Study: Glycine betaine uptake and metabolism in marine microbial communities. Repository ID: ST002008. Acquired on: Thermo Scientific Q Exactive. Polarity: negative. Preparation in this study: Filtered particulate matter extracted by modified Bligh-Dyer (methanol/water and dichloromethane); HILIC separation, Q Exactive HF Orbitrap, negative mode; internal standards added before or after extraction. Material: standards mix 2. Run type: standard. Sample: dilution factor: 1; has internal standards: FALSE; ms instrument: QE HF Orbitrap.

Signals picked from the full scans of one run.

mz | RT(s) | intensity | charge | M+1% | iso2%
60.9831 | 23 | 1.5e6 | - | - | -
107.0352 | 26 | 2.7e6 | - | - | -
109.0397 | 26 | 1.9e6 | - | - | -
132.0557 | 26 | 1.6e6 | - | - | -
61.0006 | 26 | 1.4e6 | - | - | -
91.0290 | 26 | 1.3e6 | - | - | -
120.0557 | 26 | 8.9e5 | - | - | -
131.0351 | 26 | 7.6e5 | - | - | -
60.8696 | 26 | 7.0e5 | - | - | -
65.0133 | 27 | 9.2e5 | - | - | -
106.0400 | 29 | 1.2e7 | - | - | -
83.0239 | 29 | 2.2e6 | - | - | -
145.0510 | 29 | 1.3e6 | - | - | -
82.0399 | 29 | 1.0e6 | - | - | -
92.0243 | 29 | 8.0e5 | - | - | -
121.0509 | 29 | 7.3e5 | - | - | -
163.0618 | 29 | 7.1e5 | - | - | -
61.0169 | 31 | 7.4e5 | - | - | -
60.9880 | 34 | 6.8e6 | - | - | -
61.0010 | 37 | 1.2e6 | - | - | -
60.9832 | 39 | 1.7e6 | - | - | -
106.0400 | 41 | 6.7e6 | 1 | 4 | -
83.0239 | 41 | 1.8e6 | - | - | -
107.0352 | 41 | 1.5e6 | - | - | -
61.0002 | 41 | 1.4e6 | - | - | -
109.0396 | 41 | 1.1e6 | - | - | -
132.0558 | 41 | 7.0e5 | - | - | -
60.9958 | 44 | 6.6e6 | - | - | -
60.9830 | 45 | 1.4e6 | - | - | -
60.9829 | 56 | 1.4e6 | - | - | -
135.9442 | 62 | 2.3e6 | - | - | -
61.0005 | 63 | 1.4e6 | - | - | -
60.9958 | 67 | 6.6e6 | - | - | -
61.0009 | 67 | 1.3e6 | - | - | -
60.9827 | 70 | 1.2e6 | - | - | -
107.0352 | 72 | 8.9e5 | - | - | -
60.8696 | 72 | 7.6e5 | - | - | -
60.9832 | 76 | 1.4e6 | - | - | -
60.9834 | 81 | 1.4e6 | - | - | -
60.0080 | 86 | 2.2e6 | - | - | -
117.9276 | 86 | 1.1e6 | - | - | -
60.9829 | 88 | 1.5e6 | - | - | -
61.0169 | 88 | 9.8e5 | - | - | -
106.0400 | 89 | 7.7e6 | - | - | -
82.0399 | 89 | 8.8e5 | - | - | -
132.0557 | 89 | 8.5e5 | - | - | -
91.0290 | 89 | 7.7e5 | - | - | -
145.0511 | 89 | 7.3e5 | - | - | -
61.0004 | 93 | 1.4e6 | - | - | -
83.0239 | 97 | 1.7e6 | - | - | -
60.8695 | 97 | 7.7e5 | - | - | -
61.9871 | 98 | 2.6e6 | - | - | -
107.0352 | 98 | 1.5e6 | - | - | -
109.0396 | 98 | 1.3e6 | - | - | -
60.9829 | 98 | 1.2e6 | - | - | -
60.9958 | 102 | 6.6e6 | 1 | 3 | -
75.0076 | 103 | 2.1e6 | - | - | -
144.9639 | 107 | 9.4e5 | - | - | -
60.9881 | 108 | 6.1e6 | - | - | -
107.0352 | 111 | 1.9e6 | - | - | -
145.0511 | 112 | 9.4e5 | - | - | -
60.9831 | 115 | 1.4e6 | - | - | -
132.0558 | 115 | 9.6e5 | - | - | -
106.0400 | 117 | 7.7e6 | 1 | 6 | -
83.0239 | 117 | 1.9e6 | - | - | -
91.0290 | 117 | 1.1e6 | - | - | -
82.0399 | 117 | 8.5e5 | - | - | -
65.0134 | 117 | 7.6e5 | - | - | -
293.1762 | 118 | 9.3e5 | 1 | 15 | -
333.1923 | 124 | 1.0e6 | 1 | 19 | -
287.1193 | 125 | 3.7e6 | 1 | 19 | -
106.0400 | 128 | 5.2e6 | 1 | 7 | -
109.0397 | 128 | 1.1e6 | - | - | -
135.0078 | 130 | 1.3e7 | 1 | 8 | -
181.0501 | 130 | 9.6e6 | 1 | 9 | -
60.9879 | 130 | 6.7e6 | - | - | -
273.1038 | 130 | 1.4e6 | 1 | 16 | -
91.0178 | 130 | 7.4e5 | - | - | -
157.1226 | 132 | 2.9e6 | 1 | 9 | -
107.0352 | 133 | 8.9e5 | - | - | -
107.0491 | 136 | 4.6e6 | 1 | 6 | -
289.0987 | 136 | 1.8e6 | 1 | 17 | -
60.9832 | 136 | 1.5e6 | - | - | -
231.0874 | 139 | 1.1e6 | - | - | -
143.1069 | 139 | 1.0e6 | - | - | -
247.1188 | 140 | 8.3e5 | 1 | 15 | -
60.9829 | 142 | 1.5e6 | - | - | -
60.9959 | 144 | 6.2e6 | - | - | -
61.0007 | 144 | 1.4e6 | - | - | -
144.0446 | 146 | 6.4e6 | 1 | 9 | -
101.0233 | 146 | 1.1e6 | - | - | -
270.0267 | 147 | 7.2e6 | 1 | 12 | 9
140.9676 | 147 | 8.4e5 | - | - | -
137.0235 | 149 | 4.2e6 | 1 | 6 | -
93.0334 | 149 | 1.7e6 | - | - | -
163.0757 | 153 | 2.4e6 | 1 | 11 | -
60.9830 | 153 | 1.4e6 | - | - | -
135.9442 | 154 | 2.3e6 | 1 | 5 | -
137.9396 | 156 | 1.0e6 | - | - | -
166.0536 | 156 | 8.2e5 | - | - | -
175.0969 | 159 | 2.5e6 | - | - | -
115.0754 | 160 | 4.0e6 | - | - | -
145.0861 | 160 | 3.3e6 | - | - | -
91.0209 | 160 | 1.7e6 | - | - | -
135.0442 | 160 | 1.2e6 | - | - | -
73.0283 | 160 | 1.1e6 | - | - | -
269.0669 | 160 | 1.0e6 | - | - | -
363.0991 | 160 | 9.0e5 | - | - | -
201.0765 | 160 | 8.1e5 | - | - | -
60.9919 | 161 | 7.0e8 | - | - | -
99.0076 | 161 | 3.0e7 | 1 | 4 | -
145.0497 | 161 | 2.2e7 | 1 | 6 | -
161.0812 | 161 | 1.3e7 | 1 | 8 | -
101.0233 | 161 | 5.2e6 | - | - | -
61.9871 | 161 | 2.1e6 | - | - | -
101.0596 | 161 | 1.4e6 | - | - | -
237.1245 | 161 | 1.3e6 | - | - | -
217.0716 | 161 | 7.9e5 | - | - | -
103.0389 | 162 | 2.4e6 | - | - | -
131.0704 | 164 | 4.7e6 | 1 | 6 | -
106.0400 | 164 | 3.4e6 | 1 | 6 | -
107.0352 | 164 | 9.6e5 | - | - | -
60.9829 | 165 | 1.3e6 | - | - | -
204.1238 | 169 | 9.5e6 | - | - | -
61.0006 | 172 | 1.4e6 | - | - | -
121.0285 | 174 | 1.2e6 | - | - | -
205.1271 | 175 | 1.0e6 | - | - | -
99.0076 | 177 | 1.8e6 | - | - | -
83.0239 | 177 | 1.3e6 | - | - | -
109.0397 | 177 | 1.1e6 | - | - | -
75.0076 | 177 | 2.2e6 | - | - | -
60.0080 | 177 | 2.1e6 | - | - | -
60.9833 | 179 | 1.4e6 | - | - | -
60.0079 | 185 | 2.1e6 | 1 | 9 | -
60.8695 | 185 | 7.6e5 | - | - | -
134.0463 | 186 | 7.4e6 | - | - | -
296.0825 | 188 | 7.4e5 | - | - | -
123.0111 | 190 | 1.4e7 | 1 | 4 | 5
60.9824 | 191 | 9.8e5 | - | - | -
61.0005 | 193 | 1.5e6 | - | - | -
60.9830 | 196 | 1.3e6 | - | - | -
60.0079 | 199 | 1.9e6 | - | - | -
125.0346 | 199 | 1.5e6 | - | - | -
60.9831 | 199 | 1.3e6 | - | - | -
61.0013 | 199 | 1.2e6 | - | - | -
101.0233 | 201 | 2.2e6 | - | - | -
99.0076 | 201 | 1.7e6 | - | - | -
60.8696 | 202 | 7.7e5 | - | - | -
114.9352 | 203 | 9.5e5 | - | - | -
60.9958 | 205 | 6.7e6 | - | - | -
80.9640 | 205 | 1.6e6 | - | - | -
125.0346 | 206 | 3.0e6 | - | - | -
142.9635 | 208 | 9.4e5 | - | - | -
140.9677 | 210 | 1.0e7 | - | - | -
106.0400 | 210 | 4.3e6 | 1 | 5 | -
135.9442 | 210 | 2.0e6 | - | - | -
83.0239 | 210 | 1.3e6 | - | - | -
109.0397 | 210 | 1.0e6 | - | - | -
106.0400 | 211 | 4.8e6 | 1 | 5 | -
107.0352 | 211 | 1.5e6 | - | - | -
132.0558 | 211 | 8.3e5 | - | - | -
62.9961 | 212 | 8.1e6 | - | - | -
61.0171 | 212 | 8.9e5 | - | - | -
75.0076 | 214 | 2.1e6 | - | - | -
147.0654 | 214 | 1.6e6 | 1 | 11 | -
60.9831 | 220 | 1.5e6 | - | - | -
61.0026 | 221 | 8.8e5 | - | - | -
135.9441 | 222 | 2.0e6 | - | - | -
60.9879 | 224 | 6.9e6 | - | - | -
106.0400 | 225 | 5.1e6 | - | - | -
107.0352 | 225 | 1.3e6 | - | - | -
135.9442 | 227 | 2.0e6 | - | - | -
61.0005 | 227 | 1.5e6 | - | - | -
99.0076 | 229 | 2.4e6 | 1 | 6 | -
131.0340 | 229 | 1.2e6 | - | - | -
164.1074 | 230 | 1.6e6 | 1 | 13 | -
132.0558 | 231 | 7.8e5 | - | - | -
60.9829 | 234 | 1.5e6 | - | - | -
148.0620 | 238 | 1.4e7 | - | - | -
61.0003 | 239 | 1.5e6 | - | - | -
61.0170 | 239 | 8.5e5 | - | - | -
149.0653 | 242 | 1.1e6 | - | - | -
87.0440 | 242 | 8.1e5 | - | - | -
108.0205 | 243 | 7.9e5 | - | - | -
117.0546 | 245 | 8.0e5 | - | - | -
153.0185 | 249 | 1.9e7 | 1 | 8 | 1
108.0206 | 249 | 1.6e6 | - | - | -
103.0390 | 249 | 1.4e6 | - | - | -
109.0284 | 250 | 2.3e6 | 1 | 8 | -
106.0400 | 251 | 4.3e6 | 1 | 6 | -
83.0239 | 251 | 1.2e6 | - | - | -
107.0352 | 251 | 1.2e6 | - | - | -
109.0396 | 251 | 8.8e5 | - | - | -
111.0189 | 253 | 4.3e6 | 1 | 5 | -
116.9275 | 253 | 3.8e6 | - | - | -
61.0012 | 255 | 9.6e5 | - | - | -
250.0948 | 255 | 7.6e5 | - | - | -
61.0005 | 258 | 1.6e6 | - | - | -
122.0237 | 259 | 2.5e6 | - | - | -
134.0463 | 260 | 6.3e6 | 1 | 6 | -
